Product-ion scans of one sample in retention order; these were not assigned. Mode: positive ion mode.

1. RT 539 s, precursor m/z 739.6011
Top: m/z 184.0715
High: m/z 381.2946
Mid: m/z 185.0749, 186.0772
Low: m/z 382.2974, 417.2458, 737.5624

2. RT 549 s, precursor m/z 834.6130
Top: m/z 184.0718, 258.1081
High: m/z 480.3378, 649.5126
Mid: m/z 104.1083, 146.9833, 773.5142, 774.5132, 832.5855
Low: m/z 185.0792, 481.3398, 650.5200, 778.5994, 834.6102

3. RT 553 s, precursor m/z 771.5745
Top: m/z 184.0752
Mid: m/z 627.5416, 768.5635
Low: m/z 89.0639, 111.1143, 134.0923, 191.1181, 236.1604, 253.1655, 304.9860, 465.3391, 507.4088, 723.5156, 760.5654

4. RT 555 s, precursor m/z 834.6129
Top: m/z 184.0729
High: m/z 258.1086, 480.3436
Mid: m/z 104.1091
Low: m/z 86.0962, 146.9799, 185.0764, 191.1269, 259.1167, 270.9768, 481.3447, 482.3437, 649.5296, 832.5983

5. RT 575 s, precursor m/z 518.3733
Top: m/z 361.1920
High: m/z 305.1243
Mid: m/z 249.0674, 362.1958, 417.2593, 473.3201
Low: m/z 135.0017, 250.0749, 515.4139

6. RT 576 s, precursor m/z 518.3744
Top: m/z 361.1893
High: m/z 305.1276
Mid: m/z 362.1928, 417.2509, 418.2515, 473.3123
Low: m/z 135.0014, 249.0687, 306.1288, 363.1918

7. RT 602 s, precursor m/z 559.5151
Top: m/z 559.5122
Mid: m/z 557.4535
Low: m/z 97.0693, 135.0030, 158.9629, 182.0877, 183.0321, 209.0735, 216.9320, 217.1105, 255.2012, 284.1087, 357.2644, 439.2337

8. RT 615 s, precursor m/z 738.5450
Top: m/z 738.5443
High: m/z 184.0740
Mid: m/z 186.0770, 270.9675
Low: m/z 181.1268, 275.0873, 290.0987, 310.9387, 417.2115, 563.4693

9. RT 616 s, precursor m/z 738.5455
Top: m/z 738.5505
High: m/z 184.0721
Low: m/z 101.0627, 116.0662, 200.9555, 216.9279, 226.9481, 228.1305, 254.0797, 281.1381, 293.1583, 349.1589, 422.8303, 701.0251

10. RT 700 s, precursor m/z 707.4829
Top: m/z 639.4932
High: m/z 640.4913
Mid: m/z 237.1142, 663.4462
Low: m/z 226.9443, 251.1229, 253.0955, 264.9622, 367.1627, 395.1740, 551.3290, 552.3181, 641.5331, 707.4805

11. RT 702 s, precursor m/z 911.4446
Top: m/z 226.9498
Mid: m/z 158.9632, 294.9366
Low: m/z 89.0634, 109.0988, 206.0921, 228.9536, 237.0763, 909.7237

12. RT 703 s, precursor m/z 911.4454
Top: m/z 226.9494
Mid: m/z 158.9629, 294.9296
Low: m/z 227.9526, 295.1125, 295.1715, 407.2206, 453.2369, 639.4879

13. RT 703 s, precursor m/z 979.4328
Top: m/z 226.9515
Mid: m/z 158.9649, 362.9197
Low: m/z 226.9049, 227.9522, 295.1194, 296.9852, 365.0270, 439.2025, 529.2876, 639.4852, 703.3421, 749.8840, 845.3641

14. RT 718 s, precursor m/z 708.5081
Top: m/z 551.3280, 607.3910, 663.4512
High: m/z 495.2645, 552.3300, 608.3974, 639.4965
Mid: m/z 439.2017, 496.2615, 640.4924, 664.4628
Low: m/z 609.4032, 641.5029, 665.4492

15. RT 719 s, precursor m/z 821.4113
Top: m/z 685.4340
High: m/z 686.4362
Mid: m/z 687.4263
Low: m/z 130.1522, 158.1319, 159.0427, 209.0712, 230.9848, 266.1729, 281.1357, 362.9252, 539.0261, 549.2606, 754.5554

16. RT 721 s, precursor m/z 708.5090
Top: m/z 551.3252, 607.3883
High: m/z 495.2643, 552.3270, 608.3920, 663.4528
Mid: m/z 496.2651, 609.3932, 664.4566
Low: m/z 439.2012, 497.2676, 553.3359, 639.4886, 665.4578

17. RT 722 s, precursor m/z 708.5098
Top: m/z 495.2629, 551.3251, 607.3892
High: m/z 552.3312, 608.3939, 663.4514
Mid: m/z 496.2672, 664.4543
Low: m/z 439.2016, 553.3339, 609.3950, 639.4971, 665.4604

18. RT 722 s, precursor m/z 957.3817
Top: m/z 226.9492, 295.1511
Mid: m/z 158.9631, 293.1339, 294.1364, 296.1511, 297.1482, 685.4288
Low: m/z 237.1134, 291.1176, 291.1900, 294.9363, 296.1091, 686.4523

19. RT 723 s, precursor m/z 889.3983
Top: m/z 226.9492
High: m/z 158.9626
Mid: m/z 90.9765, 685.4253
Low: m/z 86.0987, 147.0044, 158.9974, 209.0759, 227.1171, 227.9401, 281.0051, 402.1858, 479.0072

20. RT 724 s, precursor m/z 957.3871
Top: m/z 226.9500, 295.1467
High: m/z 293.1315
Mid: m/z 158.9628, 293.1776, 294.9376, 295.1117, 296.1491, 685.4259
Low: m/z 123.0458, 294.1747, 297.1258, 297.1628, 686.4341

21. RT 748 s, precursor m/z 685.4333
Top: m/z 685.4323
High: m/z 615.4944
Mid: m/z 616.5010
Low: m/z 126.0247, 135.0023, 137.0626, 217.1655, 226.9472, 251.1155, 275.1195, 455.2460, 528.8701, 617.5055, 683.5816

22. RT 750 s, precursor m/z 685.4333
Top: m/z 615.4863, 685.4351
High: m/z 616.4987
Mid: m/z 381.1900, 617.4988
Low: m/z 136.0234, 164.0806, 269.1357, 333.2010, 351.1746, 361.2603, 369.1514, 411.2019, 615.4049

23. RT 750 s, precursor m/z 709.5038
Top: m/z 641.5086
High: m/z 663.4565
Mid: m/z 495.2598, 496.2721, 551.3214, 553.3286, 607.3947, 608.3850, 642.5267, 643.5258
Low: m/z 303.1488, 321.1346, 441.2292, 664.4515

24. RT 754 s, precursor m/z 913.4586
Top: m/z 226.9504
Mid: m/z 158.9624, 294.9328
Low: m/z 205.0516, 227.9485, 251.1135, 289.2541, 398.0851, 515.4484, 539.3190, 561.4267, 604.2282, 641.5126, 642.5308

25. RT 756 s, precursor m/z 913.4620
Top: m/z 226.9509
Mid: m/z 158.9646, 227.9529
Low: m/z 178.1058, 229.0888, 269.1348, 294.9358, 307.1061, 461.3641, 497.2686, 511.1589, 513.2750, 615.5529

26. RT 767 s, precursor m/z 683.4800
Top: m/z 615.4954
High: m/z 616.4947
Low: m/z 90.9745, 195.0949, 213.1125, 307.1566, 329.1656, 365.1823, 385.1939, 409.1900, 495.2516, 552.3503, 607.3951, 617.5172

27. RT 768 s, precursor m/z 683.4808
Top: m/z 615.4949
High: m/z 616.4926
Mid: m/z 134.9979, 181.0819, 237.1100, 253.1415, 337.2585, 617.5018
Low: m/z 193.0781, 297.2187, 369.1819, 438.2091, 451.2990, 551.3329

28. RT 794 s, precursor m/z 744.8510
Top: m/z 200.9531
High: m/z 226.9519, 336.9244, 404.9116
Mid: m/z 184.0784, 472.9055
Low: m/z 263.1217, 268.9408, 337.9286, 378.9132, 514.8864, 582.8857

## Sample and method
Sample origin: Mus musculus
Mass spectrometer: maXis 4G
Extract: methanol-water (7:3)
Treatment: glycocholic acid gavage
Material: duodenum
Title: Bile acids gavage experiment
Tags: bile acids, mice
